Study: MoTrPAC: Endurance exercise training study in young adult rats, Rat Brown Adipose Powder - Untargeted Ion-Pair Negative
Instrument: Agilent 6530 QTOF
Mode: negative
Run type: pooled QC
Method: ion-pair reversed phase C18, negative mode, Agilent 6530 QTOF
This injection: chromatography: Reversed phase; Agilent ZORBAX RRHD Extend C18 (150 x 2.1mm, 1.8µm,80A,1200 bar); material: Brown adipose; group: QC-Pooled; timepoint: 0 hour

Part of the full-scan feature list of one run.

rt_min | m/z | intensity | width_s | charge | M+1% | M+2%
4.52 | 334.978 | 2.2e3 | 7 | - | - | -
4.53 | 234.976 | 1.1e4 | 14 | 1 | 11 | -
4.53 | 316.979 | 4.4e3 | 11 | - | - | -
4.53 | 365.135 | 3.5e3 | 8 | - | - | -
4.53 | 381.009 | 3.0e3 | 12 | - | - | -
4.53 | 480.984 | 2.8e3 | 12 | 1 | 37 | -
4.53 | 232.869 | 2.8e3 | 12 | - | - | -
4.53 | 574.944 | 2.6e3 | 13 | 1 | 46 | 76
4.53 | 611.927 | 2.2e3 | 9 | - | - | -
4.53 | 340.995 | 2.2e3 | 9 | - | - | -
4.55 | 141.017 | 7.5e3 | 60 | - | - | -
4.55 | 511.951 | 3.1e3 | 11 | - | - | -
4.55 | 556.970 | 3.1e3 | 11 | - | - | -
4.55 | 456.996 | 2.7e3 | 60 | - | - | -
4.55 | 368.924 | 2.2e3 | 29 | - | - | -
4.57 | 449.916 | 2.3e3 | 11 | - | - | -
4.57 | 434.953 | 2.3e3 | 13 | - | - | -
4.62 | 266.946 | 3.2e3 | 10 | - | - | -
4.63 | 197.032 | 6.9e3 | 12 | - | - | -
4.63 | 331.091 | 5.0e3 | 9 | - | - | -
4.63 | 173.962 | 3.5e3 | 7 | - | - | -
4.63 | 404.064 | 3.5e3 | 10 | - | - | -
4.63 | 413.095 | 2.7e3 | 9 | - | - | -
4.65 | 164.072 | 9.8e3 | 7 | - | - | -
4.65 | 124.008 | 9.3e3 | 23 | - | - | -
4.65 | 173.102 | 9.2e3 | 7 | - | - | -
4.65 | 165.005 | 6.6e3 | 11 | - | - | -
4.65 | 337.026 | 6.5e3 | 9 | 1 | 36 | -
4.65 | 346.056 | 6.5e3 | 8 | 1 | 20 | -
4.65 | 246.075 | 5.1e3 | 8 | - | - | -
4.65 | 451.113 | 5.0e3 | 6 | 1 | 32 | -
4.65 | 436.149 | 4.3e3 | 5 | - | - | -
4.65 | 340.034 | 4.1e3 | 8 | - | - | -
4.65 | 509.030 | 3.6e3 | 4 | - | - | -
4.65 | 255.105 | 3.4e3 | 11 | - | - | -
4.65 | 442.083 | 3.3e3 | 5 | 1 | 36 | -
4.65 | 360.163 | 3.2e3 | 6 | - | - | -
4.65 | 335.051 | 2.7e3 | 6 | - | - | -
4.65 | 349.064 | 2.7e3 | 11 | - | - | -
4.65 | 103.920 | 2.6e3 | 12 | - | - | -
4.65 | 419.029 | 2.5e3 | 9 | - | - | -
4.65 | 351.134 | 2.5e3 | 4 | - | - | -
4.65 | 460.143 | 2.5e3 | 6 | - | - | -
4.65 | 504.041 | 2.4e3 | 9 | - | - | -
4.65 | 431.068 | 2.3e3 | 10 | - | - | -
4.65 | 501.033 | 2.2e3 | 8 | - | - | -
4.65 | 382.021 | 2.2e3 | 9 | - | - | -
4.65 | 454.121 | 2.2e3 | 6 | - | - | -
4.67 | 322.061 | 5.1e3 | 10 | 1 | 28 | -
4.67 | 422.036 | 2.4e3 | 13 | - | - | -
4.67 | 344.135 | 2.3e3 | 8 | - | - | -
4.68 | 372.992 | 2.4e3 | 11 | - | - | -
4.73 | 280.104 | 3.0e3 | 10 | - | - | -
4.77 | 159.940 | 3.0e3 | 41 | - | - | -
4.78 | 352.010 | 2.3e3 | 16 | - | - | -
4.85 | 373.991 | 2.4e3 | 62 | - | - | -
4.87 | 413.983 | 2.3e3 | 18 | - | - | -
4.88 | 289.883 | 2.7e3 | 40 | - | - | -
4.90 | 308.099 | 1.1e4 | 9 | 1 | 17 | -
4.90 | 267.935 | 5.4e3 | 49 | - | - | -
4.91 | 408.024 | 2.7e3 | 14 | 1 | 38 | -
4.91 | 400.979 | 2.5e3 | 32 | - | - | -
4.98 | 498.984 | 2.2e3 | 45 | - | - | -
5.00 | 511.951 | 3.2e3 | 43 | - | - | -
5.00 | 292.992 | 2.3e3 | 55 | - | - | -
5.00 | 289.991 | 2.2e3 | 8 | - | - | -
5.03 | 383.115 | 2.6e3 | 11 | - | - | -
5.08 | 645.089 | 4.8e3 | 10 | 1 | 28 | -
5.08 | 392.965 | 4.2e3 | 45 | - | - | -
5.10 | 569.103 | 1.0e4 | 10 | 1 | 26 | -
5.10 | 975.207 | 5.8e3 | 8 | 1 | 43 | -
5.10 | 603.042 | 3.0e3 | 11 | - | - | -
5.10 | 612.115 | 2.7e3 | 9 | - | - | -
5.10 | 627.018 | 2.7e3 | 10 | 1 | 37 | -
5.10 | 657.950 | 2.6e3 | 11 | 1 | 47 | -
5.11 | 774.169 | 5.4e3 | 8 | 1 | 35 | -
5.11 | 660.054 | 3.3e3 | 10 | 1 | 28 | -
5.11 | 997.189 | 2.6e3 | 8 | - | - | -
5.13 | 365.919 | 8.9e3 | 46 | - | - | -
5.13 | 368.064 | 3.4e3 | 7 | - | - | -
5.13 | 166.018 | 3.0e3 | 8 | - | - | -
5.13 | 412.934 | 2.9e3 | 31 | - | - | -
5.13 | 368.923 | 2.4e3 | 36 | - | - | -
5.13 | 605.910 | 2.3e3 | 42 | - | - | -
5.13 | 211.959 | 2.2e3 | 18 | - | - | -
5.15 | 367.916 | 4.6e3 | 41 | - | - | -
5.15 | 531.922 | 2.3e3 | 43 | - | - | -
5.16 | 447.921 | 4.8e3 | 41 | 1 | 33 | -
5.18 | 118.925 | 3.9e3 | 61 | - | - | -
5.18 | 480.993 | 2.9e3 | 8 | 1 | 43 | -
5.20 | 447.062 | 4.2e3 | 7 | - | - | -
5.20 | 448.065 | 3.5e3 | 8 | - | - | -
5.20 | 207.967 | 2.5e3 | 5 | - | - | -
5.20 | 463.023 | 2.3e3 | 9 | - | - | -
5.21 | 526.008 | 3.7e3 | 10 | 1 | 37 | -
5.21 | 525.005 | 3.4e3 | 7 | - | - | -
5.21 | 455.994 | 2.8e3 | 47 | - | - | -
5.26 | 249.978 | 8.5e3 | 64 | - | - | -
5.26 | 130.944 | 7.9e3 | 25 | - | - | -
5.26 | 59.014 | 3.2e3 | 52 | - | - | -
